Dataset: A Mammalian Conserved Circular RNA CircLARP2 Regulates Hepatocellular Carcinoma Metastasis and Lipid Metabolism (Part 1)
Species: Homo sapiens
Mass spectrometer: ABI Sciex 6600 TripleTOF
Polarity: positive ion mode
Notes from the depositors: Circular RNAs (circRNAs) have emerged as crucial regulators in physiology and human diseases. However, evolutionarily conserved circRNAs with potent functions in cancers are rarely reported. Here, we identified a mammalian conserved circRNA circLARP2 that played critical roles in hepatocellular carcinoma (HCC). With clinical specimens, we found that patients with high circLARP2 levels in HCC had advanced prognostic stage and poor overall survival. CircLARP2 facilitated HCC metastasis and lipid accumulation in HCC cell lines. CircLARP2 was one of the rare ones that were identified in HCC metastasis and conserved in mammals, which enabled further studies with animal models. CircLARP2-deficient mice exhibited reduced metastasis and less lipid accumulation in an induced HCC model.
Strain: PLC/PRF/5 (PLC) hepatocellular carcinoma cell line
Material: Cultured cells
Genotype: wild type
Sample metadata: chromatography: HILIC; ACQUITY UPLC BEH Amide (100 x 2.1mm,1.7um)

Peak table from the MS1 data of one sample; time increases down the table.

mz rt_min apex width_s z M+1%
340.349 0.15 1.9e3 15 - -
307.094 0.21 3.1e3 4 - -
217.106 0.27 2.2e3 13 - -
668.070 0.33 2.4e3 3 1 43
435.227 0.35 3.2e3 3 1 25
694.132 0.37 2.0e3 4 1 54
467.202 0.38 2.4e3 3 - -
355.062 0.39 9.2e3 4 1 23
311.123 0.39 4.9e3 4 - -
369.349 0.39 4.7e3 3 - -
337.050 0.39 1.9e3 3 - -
363.170 0.40 1.2e4 3 1 21
497.276 0.40 5.1e3 3 1 35
520.351 0.40 4.8e3 3 - -
399.175 0.40 2.2e3 4 - -
476.296 0.41 7.5e3 8 1 29
421.220 0.41 3.8e3 2 - -
341.263 0.41 2.5e3 5 - -
385.175 0.43 4.3e3 3 - -
363.309 0.44 5.1e3 3 - -
751.546 0.45 1.4e4 2 1 58
768.572 0.45 1.3e4 3 1 62
701.406 0.45 6.9e3 3 - -
758.215 0.45 6.3e3 3 - -
1194.813 0.45 5.1e3 3 1 85
721.502 0.45 4.6e3 4 1 59
438.372 0.45 2.3e3 3 - -
327.075 0.45 2.2e3 3 - -
661.390 0.46 1.6e4 3 - -
581.240 0.46 1.3e4 3 - -
822.478 0.46 1.2e4 3 1 43
427.339 0.46 1.2e4 3 - -
379.352 0.46 1.2e4 3 - -
409.328 0.46 1.1e4 3 1 26
259.168 0.46 1.0e4 8 1 18
281.051 0.46 9.0e3 3 - -
218.501 0.46 8.8e3 3 - -
413.265 0.46 8.8e3 5 - -
519.135 0.46 8.1e3 3 - -
437.359 0.46 7.2e3 3 - -
341.014 0.46 6.6e3 3 - -
361.190 0.46 5.8e3 3 - -
355.068 0.46 5.5e3 4 - -
662.441 0.46 5.1e3 3 - -
462.146 0.46 4.8e3 3 - -
760.212 0.46 4.8e3 3 1 55
829.583 0.46 3.7e3 3 - -
207.032 0.46 3.6e3 3 - -
625.412 0.46 2.6e3 3 - -
654.326 0.47 8.1e3 3 1 41
623.383 0.47 7.1e3 3 - -
396.417 0.47 5.6e3 3 - -
579.528 0.47 5.1e3 4 1 39
223.062 0.47 4.6e3 3 - -
113.132 0.47 3.7e3 3 - -
394.348 0.47 2.3e3 3 - -
251.046 0.47 2.3e3 3 - -
328.014 0.48 1.6e4 2 - -
376.974 0.48 1.3e4 4 - -
339.206 0.48 1.2e4 4 - -
238.961 0.48 8.0e3 3 - -
308.041 0.48 6.2e3 3 - -
625.534 0.48 5.3e3 4 - -
235.167 0.48 4.9e3 7 - -
144.981 0.48 4.6e3 3 - -
105.951 0.48 4.0e3 3 - -
255.976 0.48 3.9e3 4 - -
62.929 0.48 2.4e3 4 - -
116.052 0.49 1.6e4 4 - -
484.466 0.49 1.4e4 3 - -
298.310 0.49 1.1e4 3 - -
569.567 0.49 9.7e3 3 - -
526.516 0.49 6.6e3 4 - -
270.278 0.49 6.2e3 4 - -
148.024 0.49 4.2e3 5 - -
88.021 0.49 4.0e3 4 - -
161.130 0.49 3.8e3 5 - -
134.062 0.49 2.4e3 3 - -
303.302 0.50 1.3e4 3 - -
312.324 0.50 1.3e4 4 - -
181.159 0.50 1.3e4 3 - -
250.176 0.50 1.3e4 4 - -
236.162 0.50 8.1e3 3 - -
254.211 0.50 7.2e3 3 - -
147.079 0.50 6.7e3 3 - -
543.341 0.50 6.7e3 3 - -
212.201 0.50 6.2e3 4 - -
365.338 0.50 5.6e3 3 - -
103.953 0.50 5.2e3 5 - -
237.184 0.50 4.3e3 4 - -
242.174 0.50 4.3e3 4 - -
224.163 0.50 3.6e3 8 - -
125.096 0.52 1.6e4 4 - -
366.368 0.52 1.6e4 5 1 36
245.224 0.52 1.5e4 4 - -
312.250 0.52 1.5e4 3 - -
127.073 0.52 1.4e4 4 - -
142.120 0.52 1.4e4 3 - -
333.170 0.52 1.3e4 3 - -
107.084 0.52 1.1e4 3 - -
111.079 0.52 1.1e4 4 - -
105.068 0.52 1.1e4 3 - -
169.084 0.52 9.5e3 3 - -
81.068 0.52 9.3e3 6 - -
408.306 0.52 9.2e3 3 - -
434.311 0.52 9.0e3 3 - -
163.111 0.52 7.7e3 5 - -
135.117 0.52 7.0e3 4 - -
335.183 0.52 6.8e3 3 - -
93.068 0.52 6.5e3 3 - -
239.088 0.52 6.3e3 7 - -
363.307 0.52 6.0e3 5 - -
137.094 0.52 5.9e3 4 - -
121.098 0.52 5.8e3 4 - -
147.116 0.52 5.6e3 5 - -
77.037 0.52 5.6e3 4 - -
184.168 0.52 5.2e3 5 - -
97.102 0.52 5.1e3 3 - -
291.215 0.52 5.0e3 3 - -
246.231 0.52 3.7e3 3 - -
128.107 0.52 2.9e3 3 - -
123.116 0.53 1.4e4 4 - -
383.311 0.53 1.1e4 4 - -
137.132 0.53 1.0e4 4 - -
95.085 0.53 9.4e3 4 - -
344.311 0.53 9.1e3 8 - -
424.364 0.53 9.1e3 4 - -
452.388 0.53 5.7e3 4 - -
308.296 0.53 5.5e3 5 - -
67.053 0.53 5.4e3 4 - -
327.251 0.54 1.6e4 4 - -
316.284 0.54 1.4e4 4 - -
334.308 0.54 1.2e4 4 - -
368.318 0.54 8.9e3 6 - -
231.085 0.54 8.6e3 5 - -
263.183 0.55 1.0e4 4 - -
320.254 0.55 6.2e3 3 - -
195.102 0.55 3.1e3 6 - -
174.090 0.55 2.9e3 4 - -
688.517 0.56 1.6e4 2 - -
316.226 0.56 1.3e4 4 - -
226.214 0.56 1.1e4 4 - -
242.211 0.56 1.0e4 4 - -
326.251 0.56 8.6e3 4 - -
292.223 0.56 8.2e3 4 - -
107.048 0.56 8.0e3 2 - -
345.262 0.56 7.2e3 2 - -
199.169 0.56 6.6e3 4 - -
157.076 0.56 5.9e3 4 - -
200.166 0.56 5.1e3 3 - -
385.273 0.56 4.0e3 3 - -
197.153 0.56 3.9e3 4 - -
195.135 0.56 3.0e3 6 - -
387.266 0.58 1.5e4 5 - -
259.151 0.58 1.3e4 2 - -
818.602 0.58 1.2e4 3 - -
186.149 0.58 6.5e3 3 - -
344.314 0.58 6.5e3 4 - -
136.075 0.58 6.2e3 4 - -
754.533 0.59 1.6e4 4 1 50
774.592 0.59 1.3e4 3 1 40
756.548 0.59 1.2e4 3 - -
690.536 0.59 7.7e3 4 - -
748.572 0.59 7.2e3 6 - -
372.343 0.59 6.6e3 9 - -
724.524 0.59 3.3e3 6 - -
207.122 0.59 2.3e3 6 - -
429.314 0.59 2.3e3 8 - -
678.499 0.60 1.5e4 2 1 36
246.151 0.60 1.3e4 4 1 19
223.153 0.60 1.2e4 6 - -
370.400 0.60 4.9e3 3 - -
770.503 0.60 3.4e3 6 - -
726.501 0.60 2.4e3 3 - -
490.315 0.60 1.9e3 5 - -
513.532 0.61 1.4e4 3 1 39
360.371 0.61 8.8e3 4 - -
267.178 0.61 8.0e3 4 - -
404.336 0.61 7.6e3 3 - -
501.499 0.61 6.6e3 3 1 33
390.357 0.61 5.5e3 5 - -
354.337 0.61 5.2e3 12 - -
344.352 0.61 2.4e3 5 - -
303.173 0.62 1.4e4 5 - -
457.469 0.62 7.9e3 3 - -
650.439 0.62 6.7e3 6 - -
171.138 0.62 5.2e3 3 - -
301.369 0.62 4.7e3 3 - -
770.516 0.62 3.5e3 5 - -
603.534 0.62 3.3e3 7 - -
179.067 0.62 3.2e3 5 - -
329.317 0.62 3.0e3 14 - -
134.063 0.62 3.0e3 8 - -
575.495 0.62 2.0e3 4 - -
312.362 0.64 1.1e4 3 - -
650.431 0.64 6.2e3 5 - -
406.349 0.64 4.1e3 3 - -
490.453 0.64 3.5e3 3 - -
298.345 0.64 2.6e3 4 - -
741.524 0.64 2.5e3 7 - -
